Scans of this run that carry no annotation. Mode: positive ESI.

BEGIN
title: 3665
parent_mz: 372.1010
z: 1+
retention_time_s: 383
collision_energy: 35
m/z & int [%] \\
61.917 & 6.2 \\
73.047 & 93.2 \\
74.047 & 13.5 \\
74.050 & 8.8 \\
75.026 & 6.5 \\
91.058 & 100.0 \\
92.057 & 15.5 \\
92.061 & 6.8 \\
111.044 & 8.3 \\
179.106 & 6.7 \\
268.980 & 10.7 \\
269.980 & 22.5 \\
285.011 & 40.6 \\
286.011 & 69.0 \\
300.063 & 8.0 \\
355.071 & 10.8 \\
356.072 & 71.4 \\
366.822 & 5.8 \\
END

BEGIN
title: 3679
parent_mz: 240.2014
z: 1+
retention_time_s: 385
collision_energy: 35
m/z & int [%] \\
70.887 & 63.5 \\
121.081 & 64.1 \\
149.187 & 62.5 \\
154.857 & 55.2 \\
214.177 & 60.8 \\
240.203 & 100.0 \\
END

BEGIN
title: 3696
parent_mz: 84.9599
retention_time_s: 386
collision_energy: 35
m/z & int [%] \\
51.503 & 87.2 \\
51.862 & 82.9 \\
58.861 & 100.0 \\
END

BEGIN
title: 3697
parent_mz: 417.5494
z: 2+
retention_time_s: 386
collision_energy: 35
m/z & int [%] \\
67.055 & 4.1 \\
95.050 & 4.4 \\
114.038 & 7.5 \\
124.076 & 6.2 \\
136.062 & 100.0 \\
137.065 & 4.0 \\
159.059 & 5.4 \\
232.084 & 6.5 \\
285.128 & 4.3 \\
316.942 & 6.3 \\
318.897 & 15.4 \\
387.540 & 9.2 \\
396.546 & 10.4 \\
396.908 & 6.6 \\
417.550 & 3.9 \\
451.997 & 7.2 \\
531.963 & 14.8 \\
549.974 & 4.7 \\
END

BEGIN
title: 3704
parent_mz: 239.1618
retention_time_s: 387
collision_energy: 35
m/z & int [%] \\
75.964 & 40.9 \\
91.058 & 38.0 \\
135.132 & 43.3 \\
239.162 & 100.0 \\
END

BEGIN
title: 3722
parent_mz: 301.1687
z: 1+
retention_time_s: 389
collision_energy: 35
m/z & int [%] \\
56.965 & 51.3 \\
71.104 & 28.4 \\
75.892 & 28.1 \\
76.055 & 28.5 \\
84.960 & 100.0 \\
149.980 & 34.4 \\
149.998 & 31.3 \\
150.007 & 31.2 \\
186.812 & 31.0 \\
194.944 & 28.5 \\
231.127 & 34.2 \\
273.173 & 43.6 \\
301.170 & 62.7 \\
END

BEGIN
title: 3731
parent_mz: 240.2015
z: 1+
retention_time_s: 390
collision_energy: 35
m/z & int [%] \\
53.925 & 33.3 \\
88.890 & 33.9 \\
145.897 & 33.2 \\
240.202 & 100.0 \\
END

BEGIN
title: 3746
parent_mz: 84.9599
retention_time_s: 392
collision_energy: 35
m/z & int [%] \\
51.231 & 94.9 \\
52.001 & 90.7 \\
52.267 & 96.0 \\
54.409 & 92.8 \\
56.965 & 98.1 \\
67.643 & 93.0 \\
71.813 & 93.0 \\
76.516 & 86.7 \\
79.309 & 100.0 \\
79.696 & 90.3 \\
82.498 & 91.6 \\
END

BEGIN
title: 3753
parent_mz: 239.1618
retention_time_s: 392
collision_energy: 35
m/z & int [%] \\
54.051 & 20.5 \\
64.953 & 19.1 \\
117.140 & 23.7 \\
155.089 & 27.2 \\
228.138 & 19.7 \\
239.162 & 100.0 \\
END

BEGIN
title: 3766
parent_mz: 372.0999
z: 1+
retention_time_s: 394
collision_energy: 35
m/z & int [%] \\
53.987 & 5.9 \\
73.047 & 92.7 \\
74.047 & 12.2 \\
74.051 & 13.5 \\
91.058 & 100.0 \\
92.057 & 17.5 \\
92.061 & 9.0 \\
103.040 & 8.0 \\
137.018 & 6.3 \\
144.076 & 5.9 \\
172.962 & 7.0 \\
231.053 & 6.2 \\
268.980 & 10.4 \\
269.980 & 19.0 \\
285.011 & 35.1 \\
286.011 & 66.7 \\
355.073 & 10.6 \\
356.072 & 69.7 \\
END

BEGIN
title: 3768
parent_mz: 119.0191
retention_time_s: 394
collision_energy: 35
m/z & int [%] \\
51.880 & 75.0 \\
53.853 & 78.8 \\
62.417 & 73.5 \\
66.214 & 71.8 \\
81.572 & 81.4 \\
86.993 & 100.0 \\
91.054 & 91.8 \\
98.579 & 73.6 \\
110.221 & 87.1 \\
END

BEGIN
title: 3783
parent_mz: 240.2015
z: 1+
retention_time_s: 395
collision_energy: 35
m/z & int [%] \\
72.912 & 71.2 \\
117.008 & 72.5 \\
125.965 & 81.2 \\
190.808 & 91.3 \\
240.202 & 100.0 \\
END

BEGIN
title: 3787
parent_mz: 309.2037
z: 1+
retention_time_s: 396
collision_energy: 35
m/z & int [%] \\
80.948 & 14.3 \\
149.107 & 13.5 \\
224.016 & 11.8 \\
239.765 & 12.8 \\
292.680 & 12.3 \\
309.205 & 100.0 \\
END

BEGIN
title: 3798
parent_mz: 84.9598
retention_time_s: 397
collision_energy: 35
m/z & int [%] \\
51.046 & 95.0 \\
57.045 & 100.0 \\
66.963 & 99.8 \\
68.880 & 84.9 \\
END

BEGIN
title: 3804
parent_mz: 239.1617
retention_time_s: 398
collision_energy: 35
m/z & int [%] \\
54.051 & 19.5 \\
74.058 & 19.6 \\
112.955 & 21.0 \\
193.893 & 30.2 \\
217.868 & 22.8 \\
239.163 & 100.0 \\
END

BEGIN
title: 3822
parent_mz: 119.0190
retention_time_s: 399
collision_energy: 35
m/z & int [%] \\
50.801 & 76.2 \\
53.131 & 77.4 \\
58.548 & 78.1 \\
72.081 & 71.2 \\
80.862 & 72.1 \\
93.382 & 100.0 \\
100.419 & 76.8 \\
105.004 & 82.3 \\
113.540 & 71.8 \\
END

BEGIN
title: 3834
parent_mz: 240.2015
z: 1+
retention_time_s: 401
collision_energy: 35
m/z & int [%] \\
56.030 & 67.8 \\
93.896 & 64.4 \\
182.116 & 63.6 \\
240.203 & 100.0 \\
END

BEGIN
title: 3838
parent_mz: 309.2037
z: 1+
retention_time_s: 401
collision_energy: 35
m/z & int [%] \\
57.929 & 9.7 \\
80.948 & 14.3 \\
144.033 & 8.3 \\
165.978 & 9.4 \\
188.820 & 10.2 \\
203.246 & 11.9 \\
309.204 & 100.0 \\
END

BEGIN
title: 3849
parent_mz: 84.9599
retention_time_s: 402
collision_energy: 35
m/z & int [%] \\
54.354 & 100.0 \\
60.903 & 82.3 \\
75.539 & 85.8 \\
75.920 & 82.0 \\
END

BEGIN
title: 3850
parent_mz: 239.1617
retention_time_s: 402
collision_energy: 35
m/z & int [%] \\
57.070 & 27.2 \\
73.047 & 37.7 \\
91.054 & 27.8 \\
151.843 & 28.0 \\
178.054 & 22.5 \\
186.836 & 29.6 \\
225.981 & 29.2 \\
239.163 & 100.0 \\
END

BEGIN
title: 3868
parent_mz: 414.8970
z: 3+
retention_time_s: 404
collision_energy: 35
m/z & int [%] \\
56.050 & 28.3 \\
70.066 & 70.0 \\
84.081 & 31.4 \\
86.097 & 73.4 \\
104.053 & 82.6 \\
116.071 & 100.0 \\
129.103 & 42.7 \\
172.116 & 49.0 \\
203.103 & 21.3 \\
217.138 & 99.4 \\
226.156 & 22.8 \\
231.099 & 35.0 \\
399.231 & 21.7 \\
499.781 & 88.2 \\
500.283 & 54.8 \\
540.315 & 22.9 \\
556.324 & 48.8 \\
556.824 & 28.5 \\
END

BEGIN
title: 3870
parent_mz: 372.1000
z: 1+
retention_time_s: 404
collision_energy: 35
m/z & int [%] \\
72.928 & 5.3 \\
73.047 & 100.0 \\
74.047 & 11.1 \\
74.051 & 7.8 \\
91.058 & 86.6 \\
92.057 & 14.5 \\
92.061 & 10.1 \\
129.055 & 7.7 \\
139.089 & 5.7 \\
182.150 & 5.4 \\
196.950 & 4.8 \\
268.979 & 18.7 \\
269.979 & 23.8 \\
285.011 & 42.4 \\
286.011 & 64.2 \\
300.063 & 5.9 \\
355.071 & 7.5 \\
356.071 & 69.0 \\
END

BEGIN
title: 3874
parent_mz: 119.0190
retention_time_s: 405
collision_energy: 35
m/z & int [%] \\
55.421 & 71.1 \\
58.615 & 68.5 \\
66.147 & 69.3 \\
67.846 & 69.4 \\
72.787 & 76.3 \\
74.545 & 70.5 \\
76.167 & 68.3 \\
76.679 & 72.4 \\
91.055 & 100.0 \\
91.245 & 66.8 \\
105.135 & 78.9 \\
108.216 & 69.3 \\
END

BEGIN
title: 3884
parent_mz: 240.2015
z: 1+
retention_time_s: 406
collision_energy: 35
m/z & int [%] \\
50.465 & 46.5 \\
59.432 & 43.4 \\
60.738 & 40.5 \\
69.081 & 45.6 \\
89.567 & 40.4 \\
89.590 & 42.3 \\
229.650 & 47.8 \\
240.202 & 100.0 \\
END

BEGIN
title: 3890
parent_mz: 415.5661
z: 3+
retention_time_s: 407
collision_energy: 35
m/z & int [%] \\
56.050 & 24.1 \\
70.066 & 66.2 \\
74.060 & 23.5 \\
84.081 & 29.7 \\
86.097 & 67.6 \\
104.053 & 94.4 \\
116.071 & 100.0 \\
129.103 & 36.8 \\
172.116 & 41.0 \\
203.103 & 28.1 \\
217.138 & 86.0 \\
226.156 & 26.1 \\
231.098 & 40.9 \\
398.897 & 30.6 \\
499.782 & 91.4 \\
500.283 & 43.2 \\
556.324 & 64.6 \\
556.826 & 29.6 \\
END

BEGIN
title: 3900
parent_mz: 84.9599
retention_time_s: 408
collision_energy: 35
m/z & int [%] \\
52.221 & 100.0 \\
54.594 & 87.5 \\
58.538 & 83.9 \\
58.599 & 96.1 \\
60.986 & 96.0 \\
70.378 & 90.9 \\
END

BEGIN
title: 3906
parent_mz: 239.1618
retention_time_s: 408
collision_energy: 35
m/z & int [%] \\
76.090 & 23.5 \\
80.961 & 22.2 \\
95.086 & 25.7 \\
123.887 & 23.4 \\
131.863 & 22.5 \\
224.028 & 22.4 \\
239.163 & 100.0 \\
END

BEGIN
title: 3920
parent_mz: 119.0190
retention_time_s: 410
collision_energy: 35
m/z & int [%] \\
63.978 & 57.3 \\
77.880 & 63.6 \\
83.927 & 65.5 \\
87.998 & 56.4 \\
91.055 & 100.0 \\
END

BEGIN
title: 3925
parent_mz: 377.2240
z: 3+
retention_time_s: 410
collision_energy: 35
m/z & int [%] \\
70.065 & 50.6 \\
77.941 & 12.8 \\
86.097 & 100.0 \\
101.303 & 11.9 \\
103.490 & 13.6 \\
129.103 & 20.9 \\
160.987 & 14.4 \\
195.224 & 14.5 \\
299.455 & 15.8 \\
394.736 & 34.4 \\
395.239 & 16.8 \\
435.608 & 12.5 \\
452.249 & 19.9 \\
460.934 & 13.0 \\
462.686 & 15.0 \\
508.790 & 17.0 \\
509.293 & 13.7 \\
623.790 & 12.9 \\
END

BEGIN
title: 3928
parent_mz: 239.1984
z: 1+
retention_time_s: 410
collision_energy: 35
m/z & int [%] \\
63.973 & 7.5 \\
77.066 & 7.1 \\
183.159 & 10.1 \\
188.937 & 8.8 \\
239.199 & 100.0 \\
END

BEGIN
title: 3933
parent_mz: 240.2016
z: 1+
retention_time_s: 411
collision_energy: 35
m/z & int [%] \\
52.723 & 52.9 \\
67.135 & 48.9 \\
78.431 & 45.8 \\
159.044 & 67.2 \\
195.540 & 53.3 \\
224.394 & 49.6 \\
228.713 & 48.1 \\
240.202 & 100.0 \\
END

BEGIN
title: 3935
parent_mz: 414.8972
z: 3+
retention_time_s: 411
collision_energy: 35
m/z & int [%] \\
70.065 & 97.1 \\
86.097 & 76.7 \\
104.053 & 88.7 \\
116.071 & 74.0 \\
129.103 & 43.5 \\
170.131 & 27.2 \\
172.116 & 61.4 \\
173.546 & 45.4 \\
217.138 & 78.5 \\
226.156 & 28.4 \\
231.098 & 27.7 \\
314.205 & 28.6 \\
398.900 & 33.5 \\
499.782 & 100.0 \\
500.282 & 72.9 \\
556.324 & 45.8 \\
617.200 & 29.1 \\
970.126 & 25.8 \\
END

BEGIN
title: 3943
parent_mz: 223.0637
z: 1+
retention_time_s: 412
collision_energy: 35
m/z & int [%] \\
57.070 & 24.6 \\
73.047 & 31.0 \\
84.960 & 27.1 \\
149.024 & 38.6 \\
149.981 & 32.4 \\
149.999 & 26.0 \\
209.013 & 100.0 \\
223.064 & 24.1 \\
END

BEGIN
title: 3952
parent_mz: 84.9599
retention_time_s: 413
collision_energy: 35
m/z & int [%] \\
50.745 & 89.7 \\
51.819 & 84.7 \\
70.346 & 100.0 \\
72.856 & 92.4 \\
74.853 & 89.8 \\
77.141 & 83.3 \\
END

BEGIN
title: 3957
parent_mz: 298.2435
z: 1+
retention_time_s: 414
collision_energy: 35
m/z & int [%] \\
52.235 & 8.8 \\
56.199 & 8.3 \\
59.469 & 8.2 \\
66.696 & 9.3 \\
144.456 & 9.7 \\
158.792 & 9.3 \\
282.053 & 10.9 \\
298.245 & 100.0 \\
END

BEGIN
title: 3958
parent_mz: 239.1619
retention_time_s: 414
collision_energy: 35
m/z & int [%] \\
144.848 & 26.1 \\
162.847 & 23.8 \\
239.163 & 100.0 \\
END

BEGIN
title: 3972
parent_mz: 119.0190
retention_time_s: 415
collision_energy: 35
m/z & int [%] \\
53.936 & 82.4 \\
69.070 & 100.0 \\
71.836 & 93.7 \\
80.646 & 89.8 \\
88.675 & 87.3 \\
90.785 & 79.7 \\
END

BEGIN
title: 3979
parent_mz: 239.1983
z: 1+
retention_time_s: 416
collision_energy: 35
m/z & int [%] \\
52.988 & 7.7 \\
61.996 & 7.9 \\
65.893 & 8.0 \\
68.992 & 7.7 \\
91.058 & 11.8 \\
156.846 & 7.5 \\
177.819 & 7.8 \\
218.743 & 8.6 \\
239.199 & 100.0 \\
END

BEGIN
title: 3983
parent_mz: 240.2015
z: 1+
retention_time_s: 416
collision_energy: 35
m/z & int [%] \\
53.852 & 33.9 \\
55.267 & 41.4 \\
60.112 & 33.9 \\
63.458 & 38.4 \\
63.472 & 39.3 \\
74.689 & 39.0 \\
78.569 & 41.2 \\
78.640 & 40.8 \\
93.520 & 39.0 \\
111.533 & 35.5 \\
119.933 & 39.5 \\
132.771 & 36.7 \\
140.429 & 37.8 \\
156.483 & 35.4 \\
173.546 & 100.0 \\
222.455 & 41.7 \\
240.202 & 83.3 \\
END

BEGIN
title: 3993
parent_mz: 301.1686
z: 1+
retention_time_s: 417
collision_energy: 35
m/z & int [%] \\
84.960 & 73.2 \\
109.025 & 36.0 \\
301.170 & 100.0 \\
END

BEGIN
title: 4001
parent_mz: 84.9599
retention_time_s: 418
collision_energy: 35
m/z & int [%] \\
55.977 & 98.6 \\
61.164 & 96.2 \\
66.811 & 90.9 \\
75.648 & 96.9 \\
76.465 & 100.0 \\
END

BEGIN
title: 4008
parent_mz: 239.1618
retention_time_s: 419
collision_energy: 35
m/z & int [%] \\
67.054 & 32.6 \\
125.016 & 43.7 \\
126.019 & 36.3 \\
239.163 & 100.0 \\
END

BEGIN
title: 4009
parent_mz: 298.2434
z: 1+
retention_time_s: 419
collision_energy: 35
m/z & int [%] \\
107.889 & 9.6 \\
133.024 & 9.1 \\
173.999 & 10.9 \\
233.276 & 9.3 \\
298.245 & 100.0 \\
END

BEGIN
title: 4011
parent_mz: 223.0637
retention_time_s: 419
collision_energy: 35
m/z & int [%] \\
65.945 & 25.5 \\
73.047 & 35.1 \\
149.024 & 58.9 \\
149.993 & 31.4 \\
150.003 & 19.4 \\
209.012 & 100.0 \\
223.064 & 32.3 \\
END

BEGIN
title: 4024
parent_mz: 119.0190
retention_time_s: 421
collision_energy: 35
m/z & int [%] \\
57.983 & 100.0 \\
60.927 & 97.7 \\
60.999 & 96.5 \\
62.000 & 90.9 \\
END

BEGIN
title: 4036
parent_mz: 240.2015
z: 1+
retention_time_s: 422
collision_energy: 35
m/z & int [%] \\
127.013 & 100.0 \\
139.953 & 49.0 \\
240.202 & 88.0 \\
END

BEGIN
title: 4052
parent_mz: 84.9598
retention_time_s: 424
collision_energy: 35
m/z & int [%] \\
50.269 & 84.9 \\
50.600 & 77.9 \\
50.619 & 76.7 \\
56.965 & 100.0 \\
69.827 & 96.9 \\
70.917 & 87.1 \\
73.854 & 81.4 \\
82.391 & 86.8 \\
END

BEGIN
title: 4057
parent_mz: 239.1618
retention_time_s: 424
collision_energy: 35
m/z & int [%] \\
198.997 & 23.3 \\
239.163 & 100.0 \\
END

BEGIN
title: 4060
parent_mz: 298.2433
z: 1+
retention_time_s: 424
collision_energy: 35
m/z & int [%] \\
61.910 & 8.8 \\
80.068 & 9.1 \\
118.845 & 8.8 \\
279.194 & 9.3 \\
298.245 & 100.0 \\
END

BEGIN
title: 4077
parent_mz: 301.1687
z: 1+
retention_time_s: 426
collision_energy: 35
m/z & int [%] \\
51.980 & 22.9 \\
61.036 & 21.1 \\
84.960 & 80.3 \\
109.846 & 30.6 \\
153.027 & 24.0 \\
199.993 & 24.3 \\
202.014 & 31.0 \\
301.170 & 100.0 \\
END

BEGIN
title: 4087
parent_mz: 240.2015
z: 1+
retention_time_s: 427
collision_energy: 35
m/z & int [%] \\
51.205 & 28.0 \\
54.368 & 29.1 \\
55.401 & 27.1 \\
58.510 & 33.3 \\
75.415 & 29.8 \\
85.701 & 29.6 \\
101.736 & 34.0 \\
122.707 & 30.5 \\
147.185 & 38.3 \\
173.536 & 100.0 \\
193.478 & 29.9 \\
198.755 & 32.4 \\
214.259 & 33.2 \\
240.202 & 86.1 \\
END

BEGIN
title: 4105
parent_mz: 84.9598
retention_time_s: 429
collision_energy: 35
m/z & int [%] \\
50.136 & 83.4 \\
51.143 & 100.0 \\
59.656 & 82.6 \\
69.681 & 78.4 \\
END

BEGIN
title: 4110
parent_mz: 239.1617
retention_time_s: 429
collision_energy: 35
m/z & int [%] \\
55.975 & 30.2 \\
73.047 & 55.3 \\
94.101 & 26.6 \\
146.937 & 29.0 \\
161.085 & 24.9 \\
177.941 & 30.3 \\
177.998 & 29.0 \\
179.871 & 34.7 \\
236.078 & 28.6 \\
239.162 & 100.0 \\
END

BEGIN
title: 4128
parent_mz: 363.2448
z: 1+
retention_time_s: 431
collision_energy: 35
m/z & int [%] \\
53.951 & 6.3 \\
54.085 & 7.8 \\
69.011 & 7.3 \\
363.246 & 100.0 \\
END

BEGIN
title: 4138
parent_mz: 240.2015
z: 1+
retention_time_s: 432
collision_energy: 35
m/z & int [%] \\
52.615 & 45.8 \\
53.957 & 47.9 \\
77.255 & 50.1 \\
91.964 & 51.3 \\
113.821 & 51.0 \\
141.258 & 58.8 \\
147.321 & 57.2 \\
173.536 & 96.2 \\
231.426 & 54.2 \\
240.203 & 100.0 \\
END

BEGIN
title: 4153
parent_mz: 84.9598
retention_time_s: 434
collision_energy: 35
m/z & int [%] \\
50.703 & 84.6 \\
56.051 & 92.2 \\
60.927 & 95.2 \\
63.881 & 82.7 \\
77.672 & 100.0 \\
END

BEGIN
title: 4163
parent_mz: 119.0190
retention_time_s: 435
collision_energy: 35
m/z & int [%] \\
53.891 & 80.4 \\
54.598 & 85.0 \\
62.120 & 77.3 \\
82.362 & 100.0 \\
86.993 & 85.7 \\
87.223 & 78.8 \\
88.621 & 79.6 \\
END

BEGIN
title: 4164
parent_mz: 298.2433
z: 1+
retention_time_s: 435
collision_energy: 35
m/z & int [%] \\
56.972 & 8.8 \\
149.966 & 11.1 \\
149.976 & 12.4 \\
149.994 & 13.0 \\
150.002 & 14.8 \\
150.010 & 9.2 \\
150.067 & 10.1 \\
187.896 & 9.4 \\
189.029 & 9.7 \\
207.105 & 9.4 \\
298.245 & 100.0 \\
END

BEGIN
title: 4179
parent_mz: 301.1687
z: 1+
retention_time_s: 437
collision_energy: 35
m/z & int [%] \\
84.960 & 69.2 \\
93.856 & 30.2 \\
99.962 & 33.2 \\
119.049 & 34.2 \\
250.301 & 38.0 \\
301.170 & 100.0 \\
END

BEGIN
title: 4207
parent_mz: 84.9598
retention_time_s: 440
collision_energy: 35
m/z & int [%] \\
50.484 & 94.7 \\
51.633 & 94.1 \\
53.565 & 100.0 \\
53.961 & 89.5 \\
54.704 & 77.6 \\
56.616 & 86.4 \\
74.074 & 92.3 \\
77.550 & 97.3 \\
80.149 & 90.0 \\
END

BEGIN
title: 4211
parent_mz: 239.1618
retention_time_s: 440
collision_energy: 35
m/z & int [%] \\
52.025 & 31.1 \\
67.055 & 39.5 \\
91.058 & 32.1 \\
94.010 & 27.8 \\
166.803 & 30.9 \\
239.163 & 100.0 \\
END

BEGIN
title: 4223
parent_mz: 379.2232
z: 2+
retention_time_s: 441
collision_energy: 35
m/z & int [%] \\
70.066 & 47.5 \\
72.081 & 72.1 \\
86.097 & 14.3 \\
112.087 & 8.7 \\
116.071 & 100.0 \\
117.074 & 8.6 \\
143.119 & 68.9 \\
171.114 & 22.0 \\
186.124 & 8.7 \\
211.119 & 29.0 \\
228.146 & 13.8 \\
307.695 & 20.7 \\
398.253 & 24.5 \\
587.335 & 46.1 \\
588.338 & 11.3 \\
642.379 & 28.7 \\
643.382 & 14.1 \\
673.368 & 9.6 \\
END

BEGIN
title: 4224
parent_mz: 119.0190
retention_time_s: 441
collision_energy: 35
m/z & int [%] \\
52.308 & 83.7 \\
66.710 & 85.8 \\
75.438 & 93.7 \\
91.054 & 100.0 \\
96.421 & 81.0 \\
END

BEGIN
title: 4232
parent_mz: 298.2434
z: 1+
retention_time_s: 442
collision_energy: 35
m/z & int [%] \\
83.065 & 11.5 \\
101.870 & 10.9 \\
142.043 & 10.4 \\
142.164 & 9.9 \\
149.967 & 12.4 \\
149.976 & 11.3 \\
150.003 & 12.0 \\
174.838 & 9.5 \\
250.083 & 10.2 \\
252.786 & 10.3 \\
298.245 & 100.0 \\
END

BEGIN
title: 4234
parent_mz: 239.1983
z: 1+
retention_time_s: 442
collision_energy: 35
m/z & int [%] \\
79.047 & 5.9 \\
84.959 & 6.2 \\
103.858 & 6.1 \\
159.159 & 6.2 \\
178.040 & 6.8 \\
225.271 & 6.4 \\
233.914 & 6.7 \\
239.199 & 100.0 \\
END

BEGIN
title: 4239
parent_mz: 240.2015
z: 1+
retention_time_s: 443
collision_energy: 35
m/z & int [%] \\
52.664 & 42.6 \\
58.717 & 45.8 \\
61.016 & 43.6 \\
63.057 & 42.5 \\
73.564 & 37.7 \\
75.527 & 47.2 \\
84.381 & 39.0 \\
97.217 & 44.8 \\
100.261 & 36.0 \\
104.364 & 38.6 \\
173.532 & 60.4 \\
173.552 & 39.1 \\
195.386 & 51.7 \\
202.374 & 36.8 \\
240.202 & 100.0 \\
END

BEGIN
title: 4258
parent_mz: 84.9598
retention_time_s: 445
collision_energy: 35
m/z & int [%] \\
50.089 & 84.4 \\
53.715 & 94.0 \\
58.442 & 98.3 \\
60.941 & 100.0 \\
70.886 & 83.8 \\
END

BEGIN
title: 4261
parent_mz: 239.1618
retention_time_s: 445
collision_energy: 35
m/z & int [%] \\
57.070 & 25.3 \\
59.960 & 21.6 \\
73.047 & 33.3 \\
158.902 & 23.3 \\
239.162 & 100.0 \\
END

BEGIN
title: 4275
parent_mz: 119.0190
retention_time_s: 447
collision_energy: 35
m/z & int [%] \\
66.999 & 87.4 \\
70.803 & 100.0 \\
72.655 & 86.8 \\
93.460 & 83.8 \\
93.463 & 80.1 \\
94.048 & 79.6 \\
103.946 & 99.1 \\
END

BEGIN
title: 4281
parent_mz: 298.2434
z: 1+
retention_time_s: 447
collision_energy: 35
m/z & int [%] \\
70.052 & 7.6 \\
172.082 & 9.1 \\
219.182 & 9.0 \\
262.306 & 8.7 \\
298.244 & 100.0 \\
END

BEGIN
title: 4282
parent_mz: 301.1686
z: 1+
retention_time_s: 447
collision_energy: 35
m/z & int [%] \\
65.039 & 32.9 \\
67.881 & 26.8 \\
84.960 & 100.0 \\
102.922 & 32.0 \\
112.102 & 26.9 \\
161.012 & 31.6 \\
161.962 & 33.2 \\
200.214 & 28.8 \\
213.136 & 27.0 \\
219.142 & 27.8 \\
233.976 & 27.4 \\
273.175 & 38.7 \\
288.947 & 29.6 \\
301.170 & 88.7 \\
END

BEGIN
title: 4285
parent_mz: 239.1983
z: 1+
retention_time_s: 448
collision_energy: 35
m/z & int [%] \\
59.996 & 8.9 \\
66.046 & 6.2 \\
108.123 & 6.3 \\
136.915 & 6.9 \\
203.783 & 6.7 \\
239.199 & 100.0 \\
END

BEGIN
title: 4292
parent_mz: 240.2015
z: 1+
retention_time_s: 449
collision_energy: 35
m/z & int [%] \\
53.966 & 61.1 \\
73.029 & 44.1 \\
74.001 & 49.5 \\
75.947 & 53.2 \\
84.960 & 51.1 \\
87.050 & 50.5 \\
95.095 & 48.1 \\
108.059 & 53.9 \\
240.202 & 100.0 \\
END

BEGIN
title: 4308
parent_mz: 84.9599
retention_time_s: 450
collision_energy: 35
m/z & int [%] \\
51.324 & 67.7 \\
81.033 & 82.4 \\
82.689 & 100.0 \\
END

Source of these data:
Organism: Vibrio cholerae
Acquired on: Thermo Fusion Orbitrap
Strain: N16961 background
Material: bacterial cells
Method: rp pos
Sample: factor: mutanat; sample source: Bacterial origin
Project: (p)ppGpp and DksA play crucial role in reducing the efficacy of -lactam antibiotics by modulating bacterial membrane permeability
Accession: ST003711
